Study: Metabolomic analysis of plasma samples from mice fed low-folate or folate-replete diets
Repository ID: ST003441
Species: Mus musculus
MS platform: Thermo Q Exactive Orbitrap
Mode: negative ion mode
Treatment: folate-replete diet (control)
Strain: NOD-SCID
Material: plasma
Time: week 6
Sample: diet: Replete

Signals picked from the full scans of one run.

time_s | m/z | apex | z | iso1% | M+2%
396 | 292.892 | 6.6e4 | - | - | -
396 | 331.030 | 4.8e4 | - | - | -
396 | 414.109 | 3.9e4 | - | - | -
397 | 189.088 | 7.3e4 | - | - | -
397 | 121.051 | 5.6e4 | - | - | -
397 | 361.038 | 4.3e4 | - | - | -
397 | 439.016 | 4.3e4 | - | - | -
397 | 467.142 | 4.2e4 | - | - | -
399 | 229.156 | 6.8e4 | - | - | -
399 | 185.057 | 5.0e4 | - | - | -
399 | 317.996 | 4.4e4 | - | - | -
399 | 873.611 | 4.2e4 | - | - | -
399 | 94.983 | 3.9e4 | - | - | -
400 | 173.540 | 6.4e4 | - | - | -
400 | 280.904 | 4.8e4 | - | - | -
400 | 172.062 | 3.6e4 | - | - | -
400 | 235.122 | 3.6e4 | - | - | -
400 | 372.972 | 3.5e4 | - | - | -
400 | 320.897 | 3.4e4 | - | - | -
401 | 142.051 | 5.5e4 | - | - | -
401 | 145.062 | 3.8e4 | - | - | -
402 | 126.020 | 1.8e5 | - | - | -
402 | 301.141 | 1.2e5 | - | - | -
402 | 340.105 | 1.0e5 | - | - | -
402 | 264.060 | 5.8e4 | - | - | -
402 | 280.237 | 5.1e4 | - | - | -
402 | 192.034 | 5.1e4 | - | - | -
402 | 134.973 | 3.5e4 | - | - | -
403 | 144.031 | 3.1e5 | - | - | -
403 | 127.051 | 8.0e4 | - | - | -
403 | 159.078 | 5.8e4 | - | - | -
403 | 136.992 | 5.6e4 | - | - | -
403 | 169.062 | 4.9e4 | - | - | -
403 | 225.025 | 3.7e4 | - | - | -
405 | 249.008 | 1.7e5 | - | - | -
405 | 376.935 | 9.8e4 | - | - | -
405 | 163.053 | 9.6e4 | - | - | -
405 | 141.067 | 8.0e4 | - | - | -
405 | 367.152 | 6.5e4 | - | - | -
405 | 312.113 | 5.5e4 | - | - | -
